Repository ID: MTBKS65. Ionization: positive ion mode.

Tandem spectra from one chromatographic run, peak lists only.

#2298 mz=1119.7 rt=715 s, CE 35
strong (>30%): 1070.3 977.3
medium (5-30%): 654.4

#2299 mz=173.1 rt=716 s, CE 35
strong (>30%): 156.1
medium (5-30%): 155.1 132.1 145.0
weak (<5%): 131.3

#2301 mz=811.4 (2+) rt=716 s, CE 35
strong (>30%): 736.7 680.2 737.5
medium (5-30%): 788.3 1165.6 722.9 666.5 681.0 1164.5 789.0 793.7 1166.5 802.1 1066.5

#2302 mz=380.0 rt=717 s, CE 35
strong (>30%): 311.9

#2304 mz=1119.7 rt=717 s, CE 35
strong (>30%): 1005.6 1090.7
medium (5-30%): 1055.4

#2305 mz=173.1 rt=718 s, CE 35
strong (>30%): 156.1
medium (5-30%): 155.3 132.0
weak (<5%): 145.1

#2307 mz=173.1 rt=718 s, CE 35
strong (>30%): 156.2
medium (5-30%): 155.1 132.1 145.1

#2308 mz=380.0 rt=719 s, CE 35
strong (>30%): 312.0

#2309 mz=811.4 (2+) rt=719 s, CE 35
strong (>30%): 736.6 680.2
medium (5-30%): 737.4 788.6 1164.5 1165.6 722.8 666.5 680.9 787.9 793.3 1221.7 1065.5 1222.6

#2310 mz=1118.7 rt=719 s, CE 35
strong (>30%): 719.7 392.4
medium (5-30%): 487.2

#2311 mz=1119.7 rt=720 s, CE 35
strong (>30%): 799.3

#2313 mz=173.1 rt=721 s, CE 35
strong (>30%): 156.2
medium (5-30%): 155.2 145.1 132.1
